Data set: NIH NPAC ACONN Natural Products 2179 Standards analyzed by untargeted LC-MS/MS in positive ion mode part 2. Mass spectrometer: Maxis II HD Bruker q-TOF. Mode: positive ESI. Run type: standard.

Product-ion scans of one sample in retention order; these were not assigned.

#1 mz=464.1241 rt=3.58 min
91.0505; 8 | 98.9721; 9 | 103.0543; 48 | 131.0489; 100 | 132.0553; 12 | 135.0472; 11 | 205.0251; 10 | 209.0126; 9 | 219.0168; 15 | 223.0265; 20 | 227.0177; 13 | 237.0270; 13 | 239.0193; 11 | 241.0405; 51 | 245.0313; 9 | 257.0316; 12 | 283.0461; 16 | 357.0716; 9

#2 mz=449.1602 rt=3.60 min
103.0538; 44 | 111.0434; 27 | 116.9704; 4 | 131.0497; 100 | 147.0830; 4 | 153.0538; 5 | 180.9771; 3 | 241.0102; 3 | 241.0806; 4 | 269.3031; 5 | 286.0801; 3

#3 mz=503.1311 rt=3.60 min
98.9777; 12 | 103.0546; 33 | 107.0488; 15 | 131.0499; 100 | 132.0540; 13 | 147.0456; 12 | 177.0074; 20 | 193.0493; 31 | 223.0241; 17 | 227.0201; 22 | 241.0387; 91 | 265.0456; 12 | 283.0489; 40 | 307.0481; 10 | 357.0651; 14 | 425.1224; 13 | 425.2289; 22 | 426.2421; 12

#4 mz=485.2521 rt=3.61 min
109.1010; 8 | 121.1011; 15 | 135.1170; 8 | 147.0450; 6 | 175.0392; 37 | 177.0545; 18 | 189.1644; 22 | 193.0503; 100 | 194.0542; 10 | 203.0705; 12 | 217.0502; 20 | 219.0657; 8 | 235.0606; 33 | 365.2116; 25 | 407.2227; 29 | 408.2269; 7 | 425.2339; 39 | 426.2407; 8

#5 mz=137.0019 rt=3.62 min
76.9965; 12 | 77.9648; 6 | 77.9859; 22 | 80.0116; 6 | 86.0027; 22 | 86.9909; 55 | 87.0203; 6 | 87.9299; 5 | 87.9976; 5 | 88.9269; 6 | 95.0100; 100 | 95.9976; 80 | 99.0112; 8 | 99.1346; 7 | 104.0133; 37 | 107.0004; 14 | 108.0109; 10 | 116.0063; 10

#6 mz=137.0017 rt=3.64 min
77.9856; 14 | 86.0026; 20 | 86.9922; 87 | 87.9979; 7 | 95.0094; 100 | 95.9981; 61 | 96.9983; 5 | 104.0140; 28 | 116.0071; 4 | 118.9477; 3

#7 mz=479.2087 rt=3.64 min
79.0204; 100 | 81.0160; 7 | 107.0895; 5 | 148.1244; 6 | 149.1309; 6 | 163.1541; 7 | 175.1515; 11 | 189.1618; 5 | 190.1721; 26 | 193.0131; 13 | 221.0479; 11 | 231.0275; 8 | 233.0442; 5 | 306.2744; 5 | 360.2603; 5 | 383.1851; 35 | 384.1903; 13 | 401.1956; 11

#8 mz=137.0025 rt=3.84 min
69.9688; 5 | 76.9981; 14 | 77.9887; 50 | 78.9837; 13 | 86.0026; 15 | 86.9918; 83 | 90.9392; 5 | 94.9810; 5 | 95.0086; 100 | 95.0488; 4 | 96.0001; 86 | 96.9965; 9 | 100.9914; 9 | 104.0148; 64 | 105.0046; 5 | 105.0209; 10 | 116.0073; 8 | 118.9308; 7

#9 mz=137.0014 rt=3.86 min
77.9874; 31 | 80.0140; 4 | 86.0026; 39 | 86.9930; 70 | 87.9961; 9 | 89.8690; 4 | 95.0089; 100 | 95.1278; 4 | 95.9991; 50 | 97.0064; 6 | 97.9985; 5 | 98.9834; 4 | 99.0054; 4 | 104.0139; 40 | 116.0034; 7 | 119.0023; 4 | 121.0672; 4 | 125.0114; 6

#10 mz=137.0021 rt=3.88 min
76.9943; 12 | 77.9862; 6 | 82.9878; 8 | 86.0027; 16 | 86.9682; 9 | 86.9923; 85 | 87.0212; 5 | 91.9966; 5 | 95.0085; 100 | 95.9984; 69 | 97.0052; 12 | 98.0006; 12 | 104.0140; 67 | 107.9892; 5 | 114.0068; 7 | 116.0037; 9 | 120.9831; 6 | 125.0125; 8

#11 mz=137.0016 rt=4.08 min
79.9855; 15 | 80.0009; 10 | 85.9992; 19 | 86.9938; 100 | 95.0109; 39 | 95.1044; 9 | 95.9973; 33 | 96.9984; 20 | 99.0100; 15 | 102.9880; 14 | 104.0151; 24 | 108.0109; 19 | 126.0080; 14

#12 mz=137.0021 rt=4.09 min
76.9977; 13 | 77.0406; 4 | 77.9874; 37 | 78.0162; 5 | 79.0214; 4 | 86.0012; 28 | 86.9917; 57 | 88.9953; 5 | 90.0013; 7 | 94.0639; 6 | 95.0087; 36 | 95.9989; 100 | 104.0142; 38 | 105.0142; 8 | 106.0094; 9 | 108.0092; 8 | 116.0065; 16 | 134.9782; 5

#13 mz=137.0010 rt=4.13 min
77.9867; 10 | 78.0100; 9 | 86.0032; 24 | 86.9929; 90 | 87.9946; 24 | 94.9899; 15 | 95.0093; 48 | 95.9997; 100 | 96.9994; 41 | 101.9972; 16 | 104.0146; 72 | 105.0080; 9 | 105.9394; 9 | 116.0074; 30 | 116.9945; 7 | 125.0085; 9

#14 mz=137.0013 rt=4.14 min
77.0866; 5 | 77.9871; 39 | 79.0203; 9 | 86.0007; 11 | 86.9919; 81 | 87.9756; 12 | 88.0008; 19 | 95.0085; 81 | 95.9988; 100 | 104.0127; 77 | 115.9979; 19 | 118.9478; 9

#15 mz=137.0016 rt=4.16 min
77.8932; 4 | 77.9854; 10 | 80.0131; 6 | 84.0526; 5 | 86.0016; 13 | 86.9927; 100 | 87.9226; 4 | 89.9787; 5 | 95.0095; 34 | 95.9996; 55 | 103.9239; 5 | 104.0127; 21 | 105.0136; 6 | 107.0039; 6 | 107.1477; 4 | 108.0102; 4 | 109.9911; 7 | 116.0068; 11

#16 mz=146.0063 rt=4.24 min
76.9959; 14 | 90.9445; 14 | 94.9891; 16 | 95.0093; 100 | 95.9992; 42 | 96.8792; 12 | 97.0040; 14 | 100.9476; 11 | 104.0144; 54 | 118.9754; 15 | 121.9390; 26 | 124.9335; 9 | 124.9924; 17 | 125.0124; 15

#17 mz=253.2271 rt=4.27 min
71.0349; 2 | 71.0598; 20 | 119.0876; 1 | 127.0884; 3 | 137.9299; 2 | 139.0904; 1 | 141.1051; 2 | 141.9226; 2 | 143.9284; 2 | 174.9093; 2 | 177.8962; 2 | 182.1954; 2 | 188.9270; 2 | 192.9189; 2 | 195.9182; 1 | 210.9320; 2 | 235.2201; 2 | 253.2266; 100

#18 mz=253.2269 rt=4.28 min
71.0611; 38 | 79.0110; 27 | 104.1186; 33 | 119.9228; 20 | 127.0924; 36 | 128.9309; 21 | 139.9235; 57 | 141.9236; 31 | 154.9626; 24 | 159.8805; 19 | 172.8948; 26 | 172.9118; 37 | 174.9138; 100 | 174.9605; 27 | 188.9267; 72 | 195.9091; 24 | 206.9368; 45 | 212.1181; 21

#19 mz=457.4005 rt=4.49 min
85.1005; 4 | 86.0566; 5 | 95.0853; 6 | 109.1015; 4 | 110.0602; 8 | 116.0703; 6 | 128.0710; 9 | 146.0788; 3 | 183.1762; 6 | 226.2150; 6 | 240.2023; 12 | 240.2325; 100 | 241.2029; 4 | 241.2370; 11 | 275.2358; 4 | 327.2679; 4 | 345.2758; 9 | 457.4022; 51

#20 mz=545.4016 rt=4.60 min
109.1010; 1 | 111.1184; 1 | 119.0866; 2 | 127.0632; 1 | 191.1842; 2 | 209.0383; 1 | 254.7657; 1 | 279.8645; 1 | 295.9437; 1 | 349.1862; 2 | 396.1025; 1 | 424.0779; 1 | 455.2346; 1 | 527.3234; 1 | 528.4217; 1 | 528.4779; 4 | 529.5143; 1 | 545.4056; 100

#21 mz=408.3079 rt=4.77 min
81.0154; 13 | 94.0265; 24 | 122.0568; 13 | 135.0775; 16 | 136.0743; 16 | 151.0482; 13 | 155.0310; 13 | 164.0872; 15 | 178.1236; 13 | 183.9814; 16 | 206.1551; 29 | 221.1734; 24 | 222.1800; 17 | 248.1642; 22 | 250.1760; 100 | 266.1696; 44 | 298.8056; 15 | 386.8779; 18

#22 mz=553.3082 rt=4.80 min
147.1140; 5 | 223.0650; 3 | 251.0474; 85 | 252.0512; 8 | 299.0598; 5 | 307.1081; 51 | 308.1155; 5 | 363.1712; 100 | 364.1760; 16 | 419.2364; 61 | 420.2398; 8 | 475.2998; 38 | 476.3055; 7

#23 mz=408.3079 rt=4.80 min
81.0187; 8 | 94.0290; 22 | 126.0562; 8 | 149.0069; 9 | 150.0892; 23 | 164.1049; 19 | 178.1182; 15 | 191.0685; 9 | 192.1335; 19 | 206.1281; 9 | 220.1704; 9 | 221.1756; 26 | 221.8951; 10 | 240.8294; 9 | 250.1759; 100 | 251.1796; 14 | 266.1734; 15 | 322.8228; 8

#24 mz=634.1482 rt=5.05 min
92.0608; 1 | 225.0488; 1 | 227.0400; 2 | 283.0530; 1 | 286.0114; 1 | 289.0147; 1 | 302.0702; 1 | 303.0553; 1 | 303.1531; 1 | 305.2175; 1 | 319.8784; 1 | 346.4127; 1 | 359.0651; 2 | 360.9600; 1 | 540.4978; 1 | 615.6515; 1 | 632.4732; 1 | 634.1553; 100

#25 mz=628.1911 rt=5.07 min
91.0564; 30 | 167.0537; 11 | 223.0638; 50 | 225.0422; 100 | 226.0430; 21 | 281.0500; 19 | 283.0324; 15 | 285.0083; 45 | 287.0084; 12 | 297.0836; 10 | 299.0614; 92 | 300.0634; 14 | 303.0257; 11 | 355.0696; 74 | 356.0691; 15 | 359.0282; 16 | 371.1016; 53 | 372.1011; 12

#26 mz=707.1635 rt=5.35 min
73.0446; 1 | 149.0460; 1 | 151.0413; 1 | 167.0581; 1 | 225.0461; 1 | 287.0119; 1 | 299.0605; 1 | 301.0639; 1 | 357.0687; 1 | 358.0678; 1 | 361.0338; 1 | 363.0302; 1 | 374.1020; 1 | 431.0947; 1 | 707.1739; 100

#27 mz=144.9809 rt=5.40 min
98.9490; 9 | 103.9570; 6 | 121.9081; 4 | 121.9666; 100 | 123.9623; 12 | 127.9682; 7 | 131.9618; 47

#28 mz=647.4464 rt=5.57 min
130.1590; 1 | 405.1856; 1 | 423.1953; 2 | 535.2780; 1 | 535.3279; 11 | 536.3286; 2 | 537.3423; 1 | 605.7623; 1 | 647.4533; 100

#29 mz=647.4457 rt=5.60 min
90.9747; 1 | 228.0228; 1 | 311.0783; 1 | 334.3102; 1 | 405.1990; 2 | 423.1971; 4 | 424.1984; 1 | 424.2347; 1 | 490.3162; 1 | 517.3091; 3 | 519.3175; 1 | 535.2648; 1 | 535.3281; 10 | 536.3306; 2 | 589.5563; 1 | 605.4489; 1 | 618.2134; 1 | 647.4520; 100

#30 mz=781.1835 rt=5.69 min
73.0457; 2 | 91.0537; 2 | 149.0431; 1 | 167.0565; 1 | 225.0622; 1 | 227.0433; 1 | 229.0335; 1 | 286.0114; 1 | 287.0146; 2 | 299.0610; 2 | 301.0576; 1 | 302.0555; 1 | 357.0672; 2 | 358.0673; 2 | 361.0271; 2 | 362.0291; 1 | 373.0956; 2 | 781.1906; 100
